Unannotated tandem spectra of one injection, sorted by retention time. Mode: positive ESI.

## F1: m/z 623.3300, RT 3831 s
               Mass  Relative intensity
---------------------------------------
           117.0113                1.00
           417.1634                0.89
           361.1004                0.50
           623.3254                0.35
           353.1912                0.27
           387.1527                0.21
           165.0329                0.18
           147.0222                0.14
           215.0854                0.14
           323.1802                0.13

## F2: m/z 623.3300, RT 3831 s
               Mass  Relative intensity
---------------------------------------
           417.1640                1.00
           361.1005                0.15
           567.2826                0.06

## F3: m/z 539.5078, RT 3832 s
               Mass  Relative intensity
---------------------------------------
           283.2853                1.00
           282.2820                0.62
           300.3123                0.45
           284.2885                0.33
           299.3088                0.29
           281.2979                0.16
           311.3178                0.14
           301.3160                0.14
           255.2540                0.12
           254.2528                0.11

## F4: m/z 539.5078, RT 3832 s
               Mass  Relative intensity
---------------------------------------
           521.5527                1.00
           282.3064                0.21
           281.3204                0.15
           520.8978                0.12
           283.2946                0.07
           300.3328                0.06
           522.1931                0.06

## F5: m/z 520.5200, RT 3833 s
               Mass  Relative intensity
---------------------------------------
           264.2718                1.00
           282.2825                0.22
           252.2716                0.13
           256.2667                0.05

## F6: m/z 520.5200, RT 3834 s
               Mass  Relative intensity
---------------------------------------
           264.2554                1.00
           502.5591                0.87
           490.5530                0.14
           282.2903                0.13
           264.9444                0.07
           256.2660                0.07

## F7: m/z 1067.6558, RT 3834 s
               Mass  Relative intensity
---------------------------------------
           955.5303                1.00
           899.4670                0.68
           843.4039                0.42
          1011.5923                0.24
           787.3393                0.07

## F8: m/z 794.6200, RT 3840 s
               Mass  Relative intensity
---------------------------------------
           184.0346                1.00
           653.6302                0.81
           614.7045                0.29
           264.2612                0.17
           652.7803                0.09
           632.6932                0.08
           185.0138                0.06
           616.7113                0.04
           735.6532                0.04

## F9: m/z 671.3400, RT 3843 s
               Mass  Relative intensity
---------------------------------------
           654.2112                1.00
           296.3031                0.21
           297.3708                0.20
           342.1011                0.18
           652.7658                0.10
           340.1090                0.07
           349.3041                0.04

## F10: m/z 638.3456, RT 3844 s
               Mass  Relative intensity
---------------------------------------
           582.2513                1.00
           526.1887                0.58
           393.0905                0.40
           337.0273                0.33
           394.0938                0.30
           525.1867                0.18
           338.0301                0.17
           470.1247                0.13
           581.2492                0.12
           147.1187                0.08

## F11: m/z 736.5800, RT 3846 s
               Mass  Relative intensity
---------------------------------------
           184.0754                1.00
           185.0790                0.26
           186.0798                0.11

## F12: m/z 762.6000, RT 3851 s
               Mass  Relative intensity
---------------------------------------
           184.0333                1.00
           185.0280                0.24
           186.0536                0.08

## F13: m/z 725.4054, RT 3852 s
               Mass  Relative intensity
---------------------------------------
           364.2701                1.00
           365.2639                0.88
           351.3766                0.42
           707.6685                0.36
           362.2494                0.34
           361.2758                0.23
           708.5403                0.18
           339.9677                0.11
           333.4041                0.08
           706.7064                0.05

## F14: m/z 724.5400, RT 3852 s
               Mass  Relative intensity
---------------------------------------
           364.2590                1.00
           361.2739                0.31
           706.5555                0.18

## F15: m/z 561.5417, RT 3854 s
               Mass  Relative intensity
---------------------------------------
           305.3225                1.00
           281.3410                0.79
           323.3195                0.33
           299.3358                0.27
           543.5682                0.25
           282.3098                0.20
           306.2967                0.17
           477.4271                0.06

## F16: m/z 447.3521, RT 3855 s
               Mass  Relative intensity
---------------------------------------
           289.1670                1.00
           141.0947                0.78
           307.2374                0.44
            99.0779                0.17
           149.0563                0.07

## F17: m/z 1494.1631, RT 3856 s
               Mass  Relative intensity
---------------------------------------
           760.6577                1.00
           734.6328                0.92
           774.7028                0.13
           748.6661                0.12
           943.7595                0.05
          1435.3058                0.05
           917.6866                0.05

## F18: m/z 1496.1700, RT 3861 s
               Mass  Relative intensity
---------------------------------------
           761.7098                1.00
           735.6857                0.95
           760.7191                0.59
           762.6964                0.59
           734.6660                0.54
           736.6532                0.50
           775.7147                0.13
           748.6458                0.13
           749.7130                0.12
          1437.2130                0.12

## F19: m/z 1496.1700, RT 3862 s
               Mass  Relative intensity
---------------------------------------
           761.6647                1.00
           735.6127                0.93
           762.7106                0.63
           734.7017                0.61
           760.6389                0.55
           736.6206                0.49
          1437.2046                0.14
           775.6245                0.14
           749.7295                0.12
           776.7123                0.10

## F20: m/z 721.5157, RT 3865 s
               Mass  Relative intensity
---------------------------------------
           184.0569                1.00
           580.5837                0.55
           185.0429                0.28
           703.7688                0.14
           579.6733                0.11
           186.0095                0.09
           578.7408                0.08
           552.7395                0.06
           665.6088                0.05
           437.5352                0.05

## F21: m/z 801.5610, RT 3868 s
               Mass  Relative intensity
---------------------------------------
           184.0753                1.00
           219.1767                0.11
           185.0790                0.11

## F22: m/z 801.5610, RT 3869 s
               Mass  Relative intensity
---------------------------------------
           219.1463                1.00
           784.3802                0.32
           184.0417                0.13
           728.4143                0.09
           203.1164                0.06
           783.1064                0.06

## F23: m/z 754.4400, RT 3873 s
               Mass  Relative intensity
---------------------------------------
           380.4494                1.00
           613.6951                0.49
           737.6541                0.41
           379.4178                0.32
           736.8828                0.26
           340.0301                0.22
           361.4319                0.15
           392.4220                0.14
           612.7062                0.12
           391.4236                0.11

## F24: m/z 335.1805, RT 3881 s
               Mass  Relative intensity
---------------------------------------
           279.1185                1.00
           243.1716                0.50
           271.1998                0.41
           223.0836                0.24
           213.1626                0.10
           215.0943                0.09
           281.1201                0.08
           277.1377                0.08
           205.0943                0.07

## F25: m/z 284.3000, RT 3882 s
               Mass  Relative intensity
---------------------------------------
           267.2993                1.00
           266.3115                0.64
           249.2704                0.49
           248.2596                0.24
           284.3033                0.18

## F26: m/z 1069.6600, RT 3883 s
               Mass  Relative intensity
---------------------------------------
           957.5367                1.00
           901.4730                0.65
           845.4103                0.49
           956.5327                0.30
           844.4061                0.29
           900.4681                0.28
           789.3437                0.15
           788.3429                0.13
           843.4063                0.05

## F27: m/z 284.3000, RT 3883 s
               Mass  Relative intensity
---------------------------------------
           267.2413                1.00
           249.2469                0.52
           266.2440                0.45
           248.2341                0.21
           247.2690                0.06
           213.1841                0.05
           150.1410                0.05

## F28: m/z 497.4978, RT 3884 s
               Mass  Relative intensity
---------------------------------------
           441.2147                1.00
           385.1510                0.36
           440.2103                0.28
           384.1475                0.22
           184.0751                0.20
           329.0842                0.06
           328.0812                0.06
           392.6844                0.05

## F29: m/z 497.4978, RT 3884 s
               Mass  Relative intensity
---------------------------------------
           479.5705                1.00
           441.2658                0.52
           425.4591                0.23
           497.5050                0.23
           480.5136                0.19
           440.3168                0.14
           442.3477                0.04

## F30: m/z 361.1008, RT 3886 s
               Mass  Relative intensity
---------------------------------------
           304.9779                1.00
           279.0745                0.27
           146.9448                0.17
           331.0950                0.17
           164.9861                0.10
           222.9910                0.08
           210.9551                0.06
           215.0754                0.04

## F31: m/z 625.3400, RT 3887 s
               Mass  Relative intensity
---------------------------------------
           419.1691                1.00
           117.0113                0.76
           418.1667                0.73
           625.3384                0.59
           362.1035                0.42
           417.1617                0.38
           363.1035                0.23
           361.0988                0.22
           354.1936                0.16
           147.0220                0.15

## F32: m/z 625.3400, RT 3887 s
               Mass  Relative intensity
---------------------------------------
           418.2137                1.00
           419.1816                0.72
           417.2426                0.52
           362.1384                0.15
           361.1375                0.11
           363.1271                0.09

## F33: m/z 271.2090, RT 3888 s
               Mass  Relative intensity
---------------------------------------
           215.1495                1.00
           159.0782                0.46
           254.2790                0.13
           253.1425                0.09
           121.1552                0.07
           199.2130                0.05
           158.1689                0.04

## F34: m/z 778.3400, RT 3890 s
               Mass  Relative intensity
---------------------------------------
           637.6117                1.00
           390.3049                0.39
           392.3658                0.26
           364.3148                0.22
           760.6791                0.20
           761.4297                0.19
           387.3809                0.16
           389.4171                0.14
           391.2770                0.13
           365.2570                0.11

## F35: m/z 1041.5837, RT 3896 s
               Mass  Relative intensity
---------------------------------------
          1023.5232                1.00
          1006.7100                0.85
           985.7738                0.76
          1024.2067                0.48
           982.1866                0.47
           689.6534                0.46
           983.3000                0.42
           687.4554                0.33
          1015.6969                0.33
           326.3284                0.32

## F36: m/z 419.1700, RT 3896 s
               Mass  Relative intensity
---------------------------------------
           363.1398                1.00
           362.1529                0.44
           389.2070                0.10
           307.0713                0.08
           361.1763                0.07
           306.0614                0.06
           401.4091                0.05
           280.1899                0.04

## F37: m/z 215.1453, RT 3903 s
               Mass  Relative intensity
---------------------------------------
           159.0509                1.00
           197.1750                0.07
           173.1273                0.05

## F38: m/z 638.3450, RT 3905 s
               Mass  Relative intensity
---------------------------------------
           582.2516                1.00
           526.1882                0.25
           581.2477                0.15
           525.1846                0.09
           393.0903                0.08
           394.0945                0.07
           337.0264                0.04

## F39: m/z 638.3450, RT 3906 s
               Mass  Relative intensity
---------------------------------------
           582.3254                1.00
           581.3662                0.16
           621.4924                0.16
           620.7084                0.08
           565.6102                0.07
           566.5912                0.06

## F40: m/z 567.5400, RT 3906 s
               Mass  Relative intensity
---------------------------------------
           549.6110                1.00
           361.1249                0.25
           511.2626                0.25
           310.3634                0.15
           282.3383                0.14
           503.3508                0.10
           297.1348                0.09
           311.3369                0.09
           283.3054                0.09
           215.1273                0.08

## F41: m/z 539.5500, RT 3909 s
               Mass  Relative intensity
---------------------------------------
           300.3124                1.00
           283.2854                0.89
           299.3091                0.68
           282.2831                0.59
           301.3153                0.32
           539.5500                0.31
           281.2983                0.29
           284.2888                0.28
           272.2806                0.24
           311.3164                0.24

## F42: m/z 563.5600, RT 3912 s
               Mass  Relative intensity
---------------------------------------
           308.2982                1.00
           282.2825                0.97
           299.3093                0.91
           325.3249                0.89
           307.3145                0.43
           281.2986                0.40
           563.5552                0.28
           237.1148                0.08
           297.2935                0.05
           310.3139                0.05

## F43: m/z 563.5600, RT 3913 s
               Mass  Relative intensity
---------------------------------------
           307.3012                1.00
           281.2745                0.89
           325.3104                0.36
           299.2726                0.30
           545.5407                0.29
           282.2628                0.25
           308.2515                0.20
           491.4233                0.08
           293.1364                0.06
           279.3083                0.06

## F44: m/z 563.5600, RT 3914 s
               Mass  Relative intensity
---------------------------------------
           307.3199                1.00
           281.3161                0.86
           325.3217                0.33
           299.3097                0.30
           282.2669                0.26
           545.5635                0.25
           308.2780                0.20
           491.4795                0.06
           309.3195                0.06
           293.1519                0.05

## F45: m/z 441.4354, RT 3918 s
               Mass  Relative intensity
---------------------------------------
           423.4612                1.00
           369.3940                0.17
           385.2818                0.15

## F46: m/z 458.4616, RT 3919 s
               Mass  Relative intensity
---------------------------------------
           429.2922                1.00
           402.2459                0.76
           441.3477                0.52
           271.2649                0.29
           440.4647                0.28
           346.2580                0.18
           174.1559                0.12
           269.2687                0.11
           415.3228                0.10
           156.1735                0.10

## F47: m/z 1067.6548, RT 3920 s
               Mass  Relative intensity
---------------------------------------
           955.5302                1.00
           899.4667                0.26
          1011.5923                0.15
           843.4036                0.09

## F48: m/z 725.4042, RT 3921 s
               Mass  Relative intensity
---------------------------------------
           351.3091                1.00
           708.4989                0.39
           707.6798                0.33
           339.9956                0.27
           333.2985                0.24
           364.2335                0.23
           365.2660                0.18
           681.5945                0.17
           682.5798                0.14
           588.4106                0.10

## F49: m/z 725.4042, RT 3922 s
               Mass  Relative intensity
---------------------------------------
           351.3441                1.00
           708.4352                0.55
           707.6270                0.29
           340.0140                0.29
           333.3611                0.28
           364.2270                0.26
           681.4894                0.19
           682.6387                0.16
           365.2868                0.15
           706.7672                0.09

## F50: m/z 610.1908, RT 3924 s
               Mass  Relative intensity
---------------------------------------
           355.0739                1.00
           285.0131                0.31
           299.0652                0.27
           221.0868                0.24
           239.0976                0.22
           149.0466                0.17
           415.0417                0.11
           281.0544                0.11
           400.9889                0.11
           418.9998                0.11

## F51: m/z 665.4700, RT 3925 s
               Mass  Relative intensity
---------------------------------------
           609.4294                1.00
           608.5089                0.28
           553.3789                0.14
           552.4141                0.07

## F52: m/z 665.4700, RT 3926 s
               Mass  Relative intensity
---------------------------------------
           609.4729                1.00
           608.5323                0.27
           553.4272                0.14
           552.4523                0.08
           610.2958                0.04

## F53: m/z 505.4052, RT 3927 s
               Mass  Relative intensity
---------------------------------------
           487.5238                1.00
           488.4071                0.49
           474.1585                0.20
           469.4760                0.17
           450.1359                0.15
           369.1663                0.13
           449.2300                0.09
           433.4512                0.08
           240.2794                0.07
           455.5470                0.06

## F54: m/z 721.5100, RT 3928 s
               Mass  Relative intensity
---------------------------------------
           184.0753                1.00
           185.0789                0.14

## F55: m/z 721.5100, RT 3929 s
               Mass  Relative intensity
---------------------------------------
           184.0350                1.00
           185.0238                0.26
           703.7709                0.24
           479.6551                0.18
           580.7614                0.18
           451.5153                0.16
           649.6672                0.13
           441.3057                0.11
           649.0455                0.11
           507.5333                0.10

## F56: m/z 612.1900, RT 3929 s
               Mass  Relative intensity
---------------------------------------
           357.0715                1.00
           355.0737                0.65
           356.0745                0.40
           221.0867                0.20
           239.0975                0.18
           299.0648                0.16
           417.0392                0.16
           149.0465                0.16
           301.0625                0.13
           285.0128                0.09

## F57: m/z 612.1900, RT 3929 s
               Mass  Relative intensity
---------------------------------------
           357.0726                1.00
           355.0826                0.56
           356.0739                0.36
           555.3490                0.10
           579.1710                0.08
           556.3492                0.06
           373.1831                0.05
           595.3586                0.05
           283.0546                0.04

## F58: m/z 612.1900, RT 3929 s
               Mass  Relative intensity
---------------------------------------
           357.0919                1.00
           355.1104                0.62
           356.0966                0.43
           579.1486                0.11
           555.3491                0.08
           556.3478                0.07
           281.0793                0.06
           373.0862                0.05
           595.2271                0.05
           221.0680                0.05

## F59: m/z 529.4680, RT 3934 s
               Mass  Relative intensity
---------------------------------------
           417.3457                1.00
           487.4872                0.41
           399.3179                0.36
           259.1512                0.30
           473.4133                0.22
           219.1496                0.19
           167.0379                0.09
           203.0921                0.08
           148.9946                0.08
           161.0682                0.06

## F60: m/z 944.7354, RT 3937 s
               Mass  Relative intensity
---------------------------------------
           926.9204                1.00
           859.5731                0.47
           889.5640                0.42
           909.8007                0.34
           738.5959                0.33
           916.2247                0.31
           646.3515                0.29
           649.6108                0.26
           747.6305                0.24
           489.4415                0.22

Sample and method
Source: Mus musculus
Acquired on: LTQ Orbitrap Velos
Preparation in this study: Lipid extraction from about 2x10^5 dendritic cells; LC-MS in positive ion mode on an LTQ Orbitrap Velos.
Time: 4 h
Method: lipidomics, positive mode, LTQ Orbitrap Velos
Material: dendritic cells
Treatment: mock inoculum
Study: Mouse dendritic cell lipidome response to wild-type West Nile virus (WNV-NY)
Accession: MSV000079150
